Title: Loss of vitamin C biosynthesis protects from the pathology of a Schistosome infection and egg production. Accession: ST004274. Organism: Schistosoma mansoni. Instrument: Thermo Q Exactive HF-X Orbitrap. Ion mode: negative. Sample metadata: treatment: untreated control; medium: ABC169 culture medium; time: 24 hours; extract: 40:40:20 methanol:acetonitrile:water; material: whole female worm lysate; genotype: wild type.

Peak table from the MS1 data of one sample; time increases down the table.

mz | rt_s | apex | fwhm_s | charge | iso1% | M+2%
146.082 | 310 | 3.8e5 | 10 | - | - | -
215.065 | 310 | 2.1e5 | 11 | - | - | -
322.077 | 310 | 1.8e5 | 14 | - | - | -
303.081 | 310 | 1.5e5 | 16 | - | - | -
479.197 | 310 | 1.2e5 | 8 | - | - | -
218.164 | 310 | 1.2e5 | 8 | - | - | -
437.214 | 310 | 1.1e5 | 6 | - | - | -
130.051 | 311 | 1.2e6 | 7 | - | - | -
219.107 | 311 | 1.2e6 | 10 | 1 | 12 | -
130.114 | 311 | 7.5e5 | 11 | - | - | -
179.067 | 311 | 4.9e5 | 5 | - | - | -
166.018 | 311 | 3.9e5 | 7 | - | - | -
218.097 | 311 | 1.8e5 | 8 | - | - | -
147.066 | 311 | 1.7e5 | 7 | - | - | -
156.994 | 311 | 1.4e5 | 7 | - | - | -
180.067 | 311 | 1.3e5 | 17 | - | - | -
218.043 | 311 | 1.2e5 | 7 | - | - | -
176.097 | 311 | 1.1e5 | 9 | - | - | -
203.104 | 313 | 1.3e6 | 8 | 1 | 10 | -
253.131 | 313 | 7.6e5 | 7 | 1 | 12 | -
319.095 | 313 | 1.7e5 | 13 | - | - | -
201.026 | 314 | 1.7e6 | 23 | - | - | -
130.115 | 314 | 1.6e6 | 6 | - | - | -
89.040 | 314 | 1.0e6 | 6 | - | - | -
130.085 | 314 | 6.9e5 | 20 | - | - | -
224.166 | 314 | 5.9e5 | 10 | 1 | 17 | -
173.093 | 314 | 5.6e5 | 15 | - | - | -
259.120 | 314 | 5.3e5 | 14 | - | - | -
169.098 | 314 | 4.9e5 | 9 | - | - | -
283.164 | 314 | 3.8e5 | 10 | - | - | -
196.073 | 314 | 3.5e5 | 6 | - | - | -
288.077 | 314 | 3.1e5 | 9 | - | - | -
270.146 | 314 | 2.7e5 | 10 | - | - | -
272.099 | 314 | 2.5e5 | 8 | - | - | -
296.172 | 314 | 1.4e5 | 5 | - | - | -
263.094 | 314 | 1.4e5 | 6 | - | - | -
130.059 | 315 | 2.0e6 | 7 | 1 | 6 | -
217.003 | 315 | 1.9e6 | 20 | - | - | -
212.090 | 315 | 1.4e6 | 11 | - | - | -
130.084 | 315 | 1.4e6 | 7 | - | - | -
121.031 | 315 | 7.1e5 | 15 | - | - | -
120.038 | 315 | 4.8e5 | 17 | - | - | -
247.063 | 315 | 4.5e5 | 9 | - | - | -
228.064 | 315 | 4.3e5 | 10 | - | - | -
135.027 | 315 | 4.0e5 | 5 | - | - | -
242.966 | 315 | 3.4e5 | 20 | - | - | -
144.067 | 315 | 3.4e5 | 9 | - | - | -
280.140 | 315 | 3.0e5 | 7 | - | - | -
354.171 | 315 | 2.6e5 | 11 | - | - | -
244.965 | 315 | 2.5e5 | 14 | - | - | -
119.011 | 315 | 2.4e5 | 10 | - | - | -
226.075 | 315 | 2.2e5 | 7 | - | - | -
255.156 | 315 | 1.6e5 | 15 | - | - | -
242.101 | 316 | 7.6e5 | 6 | - | - | -
239.087 | 316 | 4.3e5 | 15 | - | - | -
247.166 | 317 | 1.4e6 | 15 | - | - | -
102.056 | 317 | 1.4e6 | 14 | - | - | -
240.970 | 317 | 6.3e5 | 16 | - | - | -
131.084 | 317 | 4.0e5 | 9 | - | - | -
161.045 | 317 | 3.5e5 | 5 | - | - | -
129.092 | 317 | 2.6e5 | 7 | - | - | -
102.020 | 317 | 2.3e5 | 6 | - | - | -
201.038 | 318 | 2.8e6 | 8 | - | - | -
217.012 | 318 | 7.7e5 | 14 | - | - | -
157.087 | 318 | 6.4e5 | 17 | - | - | -
349.105 | 318 | 3.8e5 | 5 | - | - | -
186.049 | 318 | 3.7e5 | 9 | - | - | -
199.038 | 318 | 3.5e5 | 20 | - | - | -
142.051 | 318 | 3.3e5 | 22 | - | - | -
151.040 | 318 | 2.7e5 | 8 | - | - | -
185.118 | 318 | 2.7e5 | 7 | - | - | -
176.137 | 318 | 2.1e5 | 8 | - | - | -
114.024 | 319 | 4.9e5 | 6 | - | - | -
188.049 | 319 | 3.1e5 | 5 | - | - | -
77.817 | 319 | 2.0e5 | 5 | - | - | -
206.103 | 321 | 3.1e6 | 12 | - | - | -
212.060 | 327 | 3.0e6 | 8 | - | - | -
225.396 | 327 | 1.3e6 | 21 | - | - | -
71.014 | 327 | 1.0e6 | 15 | - | - | -
300.491 | 327 | 6.8e5 | 19 | - | - | -
247.014 | 327 | 5.5e5 | 26 | - | - | -
255.238 | 327 | 3.9e5 | 14 | - | - | -
171.027 | 328 | 2.5e6 | 9 | - | - | -
206.994 | 328 | 1.6e6 | 14 | - | - | -
222.968 | 328 | 9.5e5 | 7 | - | - | -
88.804 | 328 | 8.1e5 | 9 | - | - | -
297.244 | 328 | 7.3e5 | 8 | - | - | -
77.875 | 328 | 6.4e5 | 7 | - | - | -
77.830 | 328 | 5.8e5 | 16 | - | - | -
138.045 | 328 | 5.3e5 | 15 | - | - | -
77.818 | 328 | 3.9e5 | 14 | - | - | -
130.090 | 330 | 1.5e6 | 7 | - | - | -
225.394 | 330 | 1.2e6 | 18 | - | - | -
124.040 | 330 | 6.7e5 | 9 | - | - | -
89.721 | 330 | 5.2e5 | 12 | - | - | -
115.021 | 331 | 2.4e6 | 10 | - | - | -
228.925 | 331 | 2.2e6 | 8 | - | - | -
171.103 | 331 | 1.1e6 | 12 | - | - | -
324.904 | 331 | 8.9e5 | 8 | - | - | -
114.024 | 331 | 6.2e5 | 8 | - | - | -
